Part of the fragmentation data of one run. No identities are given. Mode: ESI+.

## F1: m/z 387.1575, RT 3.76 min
MZ;relative abundance (%)
385.220;100
385.186;35
370.131;59
369.271;40
369.186;38
369.132;53
351.135;59
339.128;72
337.108;34
336.125;34
325.165;37
311.095;34
293.114;38
293.077;36
253.902;40
245.056;46
237.110;34
236.054;38
231.078;34
230.084;34
222.065;39
213.092;35
206.057;35
192.074;53
188.052;35
160.050;38
121.025;34
117.843;34

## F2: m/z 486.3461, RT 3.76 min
MZ;relative abundance (%)
484.311;47
484.247;63
483.929;100
477.295;43
471.182;45
444.165;43
423.708;44
422.059;53
421.091;45
419.214;43
393.216;46
384.125;47
377.167;63
370.074;59
367.914;44
348.177;69
321.001;44
275.054;51
262.098;45
261.132;43
201.114;56
175.017;51
174.037;53
173.116;49
143.083;46
137.056;45
130.061;44
129.094;48

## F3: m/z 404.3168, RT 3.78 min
MZ;relative abundance (%)
402.285;100
397.219;67
395.214;57
388.141;60
358.094;52
351.210;57
346.174;58
345.231;58
343.130;70
337.118;52
327.217;96
325.196;62
309.119;58
289.067;54
282.095;57
277.084;65
230.120;57
225.053;60
208.099;58
208.067;70
207.064;67
171.114;52
137.056;67
133.106;56
133.090;53
123.116;58
117.069;53
111.078;60

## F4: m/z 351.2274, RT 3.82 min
MZ;relative abundance (%)
349.199;100
349.154;21
335.200;27
335.162;24
333.140;23
331.187;24
315.199;33
312.128;27
309.160;43
291.199;27
291.141;26
291.104;29
280.347;36
274.216;30
274.074;23
259.132;22
256.219;27
237.073;24
234.086;34
211.764;22
211.237;36
163.152;24
151.107;26
149.052;30
144.082;38
124.995;22
112.927;26
95.083;29

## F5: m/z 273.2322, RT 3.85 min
MZ;relative abundance (%)
271.194;15
271.084;15
256.215;50
256.075;21
255.211;100
254.159;19
245.132;24
244.204;18
205.055;19
202.165;15
201.164;22
199.152;22
198.974;20
177.130;15
170.152;17
166.072;20
162.103;20
161.134;17
159.117;24
159.087;24
153.061;16
147.122;22
145.102;17
137.133;19
129.068;17
121.099;15
119.084;20
118.068;16

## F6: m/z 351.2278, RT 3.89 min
MZ;relative abundance (%)
349.243;41
349.198;100
349.164;34
334.209;38
334.096;45
321.065;31
315.109;31
306.288;43
299.131;33
293.094;30
287.199;31
284.860;38
274.074;40
265.112;31
255.214;64
251.075;30
245.154;35
241.815;31
231.175;31
223.122;36
219.180;32
209.079;38
205.124;35
203.100;41
162.025;48
149.860;40
147.103;36
145.102;41

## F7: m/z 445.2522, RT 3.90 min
MZ;relative abundance (%)
443.262;56
428.203;57
417.126;58
411.264;63
405.094;58
353.193;54
347.100;54
277.101;56
268.204;71
267.196;100
265.151;65
261.122;53
258.127;58
250.198;61
249.184;56
249.177;63
234.083;54
217.173;66
213.008;53
209.151;63
198.068;59
151.115;62
147.081;57
141.161;72
137.061;62
130.042;61
121.101;62
119.089;61

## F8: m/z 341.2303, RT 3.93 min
MZ;relative abundance (%)
339.253;42
339.142;44
321.129;48
313.074;43
311.162;52
309.196;44
304.156;48
301.130;41
297.203;43
293.100;40
281.030;41
279.987;56
253.157;45
225.160;49
210.073;72
202.114;43
193.078;43
189.098;52
177.114;44
161.064;43
156.065;74
149.096;56
133.088;100
123.045;44
119.082;44
105.068;42
103.077;48
89.054;53

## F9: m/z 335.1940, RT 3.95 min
MZ;relative abundance (%)
333.166;100
332.980;27
329.178;46
323.230;43
319.904;29
318.212;43
305.108;37
304.080;25
303.081;35
280.033;42
278.178;24
277.180;30
277.148;39
275.133;39
274.737;43
273.090;25
265.209;39
247.127;41
238.006;18
215.060;39
208.044;35
205.090;45
198.057;42
167.065;20
155.101;9
137.064;43
96.996;44
78.051;27

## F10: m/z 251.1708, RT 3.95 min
MZ;relative abundance (%)
249.240;19
249.152;61
234.153;50
233.173;71
233.116;89
216.115;97
212.987;65
192.231;76
187.103;100
159.075;50
151.110;56
137.128;24
123.120;79

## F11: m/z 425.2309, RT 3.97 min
MZ;relative abundance (%)
423.240;78
423.195;100
422.251;41
391.251;44
391.122;39
387.153;38
375.229;35
365.197;49
365.129;37
363.674;56
336.114;47
322.786;42
302.057;34
296.157;36
289.100;38
280.247;44
263.136;43
257.166;40
251.163;33
241.076;44
219.136;55
219.106;35
217.105;37
209.159;39
195.125;42
182.096;54
159.090;54
119.088;42

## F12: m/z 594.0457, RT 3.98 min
MZ;relative abundance (%)
592.328;60
591.992;54
591.310;100
581.818;59
574.692;54
569.336;71
559.608;88
521.279;57
494.069;68
493.737;62
418.154;66
417.153;100
405.094;59
385.166;59
357.153;56
337.103;57
333.180;52
321.133;52
279.102;53
265.728;57
254.140;68
221.149;56
217.184;67
191.085;70
184.118;54
181.047;57
177.123;52
167.084;67

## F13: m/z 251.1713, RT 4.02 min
MZ;relative abundance (%)
249.139;58
247.894;26
235.778;94
233.159;94
211.095;74
191.107;92
175.114;90
173.087;46
161.147;84
144.137;72
141.003;100
123.043;86

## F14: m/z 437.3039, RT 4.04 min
MZ;relative abundance (%)
435.257;67
418.257;75
410.140;87
404.273;69
390.233;75
383.212;72
379.138;64
373.227;64
357.130;62
335.166;67
306.346;61
296.051;100
288.086;87
271.950;70
261.045;61
252.170;80
245.060;66
225.073;72
222.086;67
211.101;97
209.087;69
207.072;67
191.051;72
179.121;70
171.116;80
168.074;62
166.057;64
124.995;70

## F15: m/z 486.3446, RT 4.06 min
MZ;relative abundance (%)
466.194;44
455.263;49
453.177;50
448.164;43
409.270;50
407.075;46
388.258;38
353.667;40
347.152;44
323.215;45
299.199;38
293.110;38
270.021;58
265.089;39
229.071;50
227.138;45
208.101;51
205.169;38
191.134;43
177.055;46
165.094;48
161.099;39
148.106;50
147.100;100
136.922;43
133.090;39
117.090;38
75.914;41

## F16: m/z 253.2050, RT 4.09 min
MZ;relative abundance (%)
237.217;88
233.158;23
225.169;62
219.109;64
214.955;29
212.198;29
206.128;100
200.039;82
198.133;52
197.123;86
196.127;64
195.127;80
183.942;20
181.098;71
173.160;68
171.121;96
167.107;96
167.089;30
155.086;88
143.085;66
137.131;32
129.071;80
120.904;25

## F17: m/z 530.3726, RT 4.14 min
MZ;relative abundance (%)
523.125;27
519.504;25
514.292;24
513.327;26
503.335;24
496.292;25
479.139;24
471.343;25
448.145;100
447.164;24
444.064;25
443.148;29
425.130;28
377.240;26
367.227;24
351.373;30
309.152;31
301.130;23
271.101;29
256.206;30
248.916;23
221.130;23
193.081;36
173.142;25
173.087;23
173.011;34
123.045;30
103.074;25

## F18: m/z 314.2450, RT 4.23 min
MZ;relative abundance (%)
309.370;57
297.158;79
297.090;43
295.230;68
295.149;68
283.089;58
279.138;100
278.215;56
277.221;68
277.183;40
264.153;51
260.209;64
257.199;68
255.162;58
253.147;65
243.123;55
237.143;51
232.217;53
225.073;97
204.190;70
177.127;58
155.114;44
153.130;69
150.992;48
141.123;43
139.072;58
135.088;61
120.004;40

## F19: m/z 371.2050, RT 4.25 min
MZ;relative abundance (%)
369.244;100
369.236;84
355.125;34
353.176;93
351.194;37
351.165;35
347.690;40
340.134;35
330.117;39
322.125;34
314.894;34
309.115;32
307.092;38
278.148;41
267.105;32
256.210;59
255.210;66
251.933;43
242.057;34
229.128;39
209.044;44
193.162;40
179.036;37
174.139;31
157.098;33
147.084;31
135.118;59
131.086;32

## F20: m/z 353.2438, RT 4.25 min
MZ;relative abundance (%)
351.694;10
351.317;10
351.280;29
351.237;55
351.209;100
344.373;17
337.151;33
333.166;42
330.215;31
295.155;24
295.131;31
293.083;24
291.192;45
277.084;24
257.162;36
255.210;32
254.197;31
253.151;23
251.122;39
205.158;39
193.084;32
192.993;29
187.149;39
146.108;45
145.099;33
109.065;30
97.077;29

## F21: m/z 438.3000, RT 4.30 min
MZ;relative abundance (%)
436.270;100
436.211;67
435.273;58
435.234;50
435.205;50
404.241;56
351.787;51
343.207;58
325.067;62
320.117;59
307.071;47
293.127;60
274.236;63
234.016;67
231.175;62
229.140;51
227.009;81
215.063;60
214.107;72
210.991;63
208.070;46
173.092;50
171.116;55
167.110;53
147.079;58
144.105;62
141.962;58
119.086;53

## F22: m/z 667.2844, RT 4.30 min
MZ;relative abundance (%)
665.333;65
664.701;62
655.386;68
648.602;94
648.283;68
639.376;60
631.300;66
624.249;72
597.377;62
572.847;91
531.268;66
519.196;60
436.140;100
425.200;63
423.204;60
413.865;75
372.228;74
357.138;68
277.107;63
252.243;66
251.059;60
217.105;82
181.048;59
177.055;82
175.096;65
127.073;60
125.060;76
115.053;68

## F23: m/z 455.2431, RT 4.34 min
MZ;relative abundance (%)
453.541;67
453.272;87
453.236;100
452.402;76
452.312;94
415.152;86
395.214;72
383.259;76
381.162;55
380.354;63
348.269;83
343.816;59
336.238;67
326.335;60
321.889;84
309.146;55
294.171;61
277.276;58
261.727;64
258.159;82
246.270;60
241.095;55
236.078;58
214.162;58
197.073;59
177.058;71
171.095;64
162.913;55

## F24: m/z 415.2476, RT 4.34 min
MZ;relative abundance (%)
413.320;66
412.303;82
399.180;38
395.231;47
344.321;44
342.249;39
339.307;42
325.107;47
313.205;37
301.186;41
296.767;40
277.210;40
275.694;51
274.231;41
256.215;100
239.106;41
237.085;39
227.131;39
202.978;41
191.065;42
187.149;39
181.044;39
180.076;46
174.008;40
171.103;37
142.940;70
119.091;42
105.068;43

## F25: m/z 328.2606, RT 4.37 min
MZ;relative abundance (%)
326.030;49
309.119;71
297.076;60
277.183;68
270.168;49
270.119;45
269.175;100
267.115;51
259.167;65
257.198;54
254.117;73
249.252;57
232.041;49
228.048;56
226.233;68
215.144;62
212.149;44
209.076;70
197.123;48
188.106;49
175.080;68
167.149;71
165.128;46
163.075;46
160.025;45
152.068;46
129.093;46
103.056;51

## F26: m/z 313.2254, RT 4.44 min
MZ;relative abundance (%)
311.186;91
311.126;60
304.132;96
293.158;91
283.092;77
280.140;83
275.199;83
274.110;72
266.162;100
258.940;70
257.181;83
254.070;51
241.190;74
230.081;53
199.112;83
184.104;77
161.099;79
155.148;89
149.127;72
147.115;74
147.076;100
135.046;85
130.051;85
129.066;74
127.082;87
119.082;70
105.039;68
94.123;64

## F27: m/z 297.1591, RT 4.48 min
MZ;relative abundance (%)
295.251;23
295.182;20
280.203;17
279.201;22
279.148;15
278.228;22
277.177;18
275.268;18
259.209;15
258.252;22
257.239;29
253.246;20
250.183;16
239.799;10
239.090;15
238.150;15
226.084;17
209.004;20
206.065;14
171.108;22
167.110;19
163.080;27
162.144;22
161.097;26
133.062;35
115.049;21
107.050;100
105.068;21

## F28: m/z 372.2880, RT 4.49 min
MZ;relative abundance (%)
370.169;30
355.235;52
354.244;35
353.174;33
352.176;33
342.142;33
335.221;30
335.191;47
330.088;47
327.123;28
316.195;35
315.092;44
303.088;38
293.175;29
290.218;39
285.048;49
281.123;29
239.090;51
236.963;43
225.091;67
221.114;44
199.162;35
189.062;41
176.080;39
149.062;50
144.113;100
107.040;43
88.020;30

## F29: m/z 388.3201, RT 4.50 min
MZ;relative abundance (%)
386.293;100
386.061;32
382.418;32
380.393;39
378.041;41
373.277;41
369.182;44
359.156;38
351.116;36
345.116;42
331.123;58
327.087;47
318.929;50
312.135;40
311.217;36
311.190;36
305.073;32
293.213;45
289.141;52
285.797;44
279.198;45
223.069;34
211.138;49
201.153;40
176.040;35
149.062;38
126.028;38
113.049;33

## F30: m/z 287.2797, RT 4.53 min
MZ;relative abundance (%)
285.291;16
270.246;14
270.161;18
231.968;6
231.166;15
228.222;8
227.213;19
227.141;15
226.763;3
226.219;100
226.024;6
225.133;16
214.177;14
209.044;14
196.992;11
144.103;17
137.138;15
135.039;14
131.109;16
108.963;14
102.087;12

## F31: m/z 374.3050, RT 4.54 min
MZ;relative abundance (%)
372.260;68
372.229;77
355.035;15
329.109;100
326.127;40
321.240;55
304.139;77
304.062;48
295.100;77
292.355;55
291.906;52
289.172;63
269.021;65
268.039;45
255.862;53
243.219;78
242.208;58
239.161;77
230.149;88
205.087;75
199.837;18
191.101;68
185.108;52
174.160;42
172.060;77
119.924;20

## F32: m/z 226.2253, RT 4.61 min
MZ;relative abundance (%)
184.080;84
179.177;66
175.125;21
171.872;31
169.156;60
164.096;60
154.045;100
123.085;29
117.834;10
112.019;48

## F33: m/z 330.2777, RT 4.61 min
MZ;relative abundance (%)
328.254;53
315.120;53
311.221;91
308.132;72
305.125;61
302.056;61
300.868;63
295.192;79
294.048;51
293.211;68
288.238;48
286.312;53
271.184;100
270.174;53
269.174;44
266.214;44
266.149;64
245.898;37
240.150;57
227.066;79
225.166;53
214.069;60
177.845;52
173.090;41
160.978;53
151.115;45
137.063;67
123.087;60

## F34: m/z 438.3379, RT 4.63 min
MZ;relative abundance (%)
436.274;100
436.220;81
435.271;87
423.331;37
423.053;62
420.257;56
419.238;59
401.270;37
394.245;42
378.896;34
375.819;44
365.166;50
361.241;57
358.150;51
355.185;42
343.207;49
337.699;60
305.174;35
294.137;38
290.143;65
250.133;36
211.089;37
184.083;40
177.050;64
131.084;57
108.144;51
105.070;67
84.996;45

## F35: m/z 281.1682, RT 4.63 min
MZ;relative abundance (%)
265.141;36
263.155;45
239.098;34
225.094;37
211.073;100
205.127;50
199.089;45
192.106;51
166.080;39
165.010;36
157.100;44
153.076;47
150.057;32
147.079;34
145.063;41
137.026;34
134.069;45
123.043;39
121.062;33
117.070;43
116.052;42
115.053;36
113.005;42
109.027;35
105.074;50
104.063;42
103.054;45
86.078;47

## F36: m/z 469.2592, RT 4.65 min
MZ;relative abundance (%)
466.248;55
454.317;76
448.921;69
438.866;58
436.739;100
427.152;81
418.700;71
415.291;86
413.136;61
389.101;65
388.901;58
383.395;58
381.243;71
379.268;61
377.274;61
375.244;65
368.242;73
363.894;81
352.209;53
343.115;90
293.165;81
291.195;71
261.102;60
231.120;60
211.072;65
148.087;65
110.857;61
104.997;76

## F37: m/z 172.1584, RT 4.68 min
MZ;relative abundance (%)
168.141;48
163.070;84
161.129;79
156.087;36
155.074;100
154.119;26
150.128;84
133.064;95
130.006;48
129.095;100
128.985;65
126.137;71
114.089;76

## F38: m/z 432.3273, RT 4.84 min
MZ;relative abundance (%)
415.303;57
414.297;100
408.180;27
376.181;25
362.274;22
339.255;22
335.184;42
331.130;25
295.989;20
293.137;23
292.194;21
286.699;24
285.178;21
278.101;21
245.144;26
237.066;29
222.115;20
217.157;21
217.078;24
215.174;23
197.103;24
195.119;24
172.118;29
163.070;21
159.120;20
154.977;28
131.070;27
119.086;25

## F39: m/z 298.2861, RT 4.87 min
MZ;relative abundance (%)
296.212;37
282.269;44
281.911;22
281.270;64
281.033;14
280.263;63
279.234;58
262.245;41
259.164;57
257.246;100
256.805;41
254.187;36
254.158;63
251.259;56
250.246;46
248.239;68
243.874;37
240.225;42
239.241;27
239.093;37
176.071;47
175.146;28
146.128;6
123.078;60
118.074;70

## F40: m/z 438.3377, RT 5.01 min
MZ;relative abundance (%)
436.295;69
435.279;40
432.772;37
412.226;38
395.158;57
371.242;39
355.109;38
341.954;38
334.681;45
321.214;50
281.173;49
277.094;38
273.695;36
252.938;44
240.292;40
207.135;38
200.868;39
183.061;40
175.033;39
164.114;45
163.073;39
161.134;41
161.079;44
145.111;36
144.104;100
143.915;40
137.121;47
91.052;42

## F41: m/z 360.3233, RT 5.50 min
MZ;relative abundance (%)
358.331;84
358.301;90
358.167;65
344.332;72
343.260;67
327.148;84
318.169;67
315.077;40
313.141;16
313.028;67
301.071;88
282.286;72
279.937;53
255.235;93
250.088;70
243.210;54
241.122;53
196.177;67
177.124;60
155.044;70
140.106;82
135.115;100
133.096;70
113.100;81

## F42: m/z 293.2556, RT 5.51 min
MZ;relative abundance (%)
291.253;9
291.192;8
270.135;16
253.075;14
251.068;6
236.090;4
229.885;3
226.122;20
210.104;13
198.223;11
197.117;11
190.040;15
185.015;10
181.039;13
162.938;10
162.129;13
160.899;4
160.135;100
158.057;16
142.124;15
133.067;15
117.077;18
103.093;13
95.083;7

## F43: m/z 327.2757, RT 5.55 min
MZ;relative abundance (%)
325.092;11
324.891;13
302.191;17
300.288;16
300.160;19
299.271;22
293.250;14
291.185;12
286.285;12
285.279;15
284.107;12
271.156;16
268.261;16
243.089;17
239.091;18
238.205;15
228.875;12
227.238;21
227.226;15
226.217;100
213.092;12
207.098;20
173.881;10
162.184;13
135.118;14
128.093;12
128.073;17
113.089;10

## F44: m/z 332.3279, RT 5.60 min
MZ;relative abundance (%)
330.312;41
316.311;20
316.088;20
315.303;40
314.309;100
312.135;40
305.055;30
298.243;27
297.762;25
296.819;15
296.295;87
285.289;22
284.302;38
281.293;28
273.156;24
271.147;30
220.047;4
199.022;27
173.160;36
163.205;18
163.177;14
162.907;21
147.110;24
141.957;30
128.994;30

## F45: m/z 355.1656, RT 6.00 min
MZ;relative abundance (%)
353.304;29
338.330;20
337.242;29
331.294;25
331.213;22
331.181;21
326.159;33
325.236;22
321.318;23
320.993;23
314.188;24
313.218;17
313.187;100
311.189;31
298.284;34
297.292;25
296.300;36
296.232;34
296.171;15
274.974;36
269.247;28
254.247;24
226.206;24
215.948;25
211.210;41
209.116;21
199.053;29
137.061;26

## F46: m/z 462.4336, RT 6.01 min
MZ;relative abundance (%)
460.271;54
459.758;56
459.489;48
459.255;43
441.317;47
432.917;58
419.214;33
395.316;51
379.168;37
355.113;41
347.170;39
345.215;63
333.306;51
329.224;47
323.129;42
321.332;45
313.176;38
299.234;50
292.137;47
244.145;75
243.145;65
233.076;52
227.202;100
210.113;43
209.113;42
171.098;56
139.116;49
123.054;64

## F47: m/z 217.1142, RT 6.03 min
MZ;relative abundance (%)
215.139;21
209.148;100
173.009;72
155.109;70
130.092;96
128.989;21
124.880;86

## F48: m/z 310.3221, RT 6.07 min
MZ;relative abundance (%)
308.336;100
295.749;9
293.209;59
292.291;58
291.202;71
280.297;55
277.236;10
271.179;62
271.084;67
267.111;74
266.217;51
257.181;65
254.285;17
251.159;65
249.114;48
196.096;78
179.796;71
179.081;59
168.882;52
161.096;28
147.081;51
139.154;58
100.992;55

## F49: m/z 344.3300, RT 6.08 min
MZ;relative abundance (%)
342.348;10
326.137;8
298.305;12
292.266;12
284.809;6
284.258;8
283.262;30
273.257;14
265.215;6
230.108;10
223.074;9
198.099;10
164.075;11
163.105;7
163.076;100
162.834;6
106.085;23
105.034;42
96.861;8

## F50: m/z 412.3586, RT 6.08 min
MZ;relative abundance (%)
410.326;100
410.252;22
410.220;26
409.894;26
402.885;26
399.943;20
378.036;20
371.162;24
358.063;26
357.148;25
353.266;20
352.313;24
347.281;24
306.186;22
304.208;20
296.271;22
295.268;23
281.251;25
281.232;27
281.066;22
262.812;26
255.178;25
211.763;24
198.096;23
177.818;26
159.120;21
142.123;27
125.055;22

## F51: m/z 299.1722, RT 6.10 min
MZ;relative abundance (%)
296.321;56
293.066;21
283.272;53
283.222;40
282.280;63
269.269;57
257.246;100
251.863;44
239.241;57
239.004;43
220.097;76
204.153;41
197.098;66
167.146;29
135.120;57
104.999;61

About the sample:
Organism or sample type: Homo sapiens
MS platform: maXis
Preparation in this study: Moist swabs (50% ethanol), extracted in ethanol-water (1:1); reverse-phase C18 LC, ESI positive, Bruker maXis Impact MS/MS.
This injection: material: skin swab; extract: ethanol-water (1:1); method: electrospray ionization (positive), C18 reverse phase, maXis Impact; clinical group: healthy
Project: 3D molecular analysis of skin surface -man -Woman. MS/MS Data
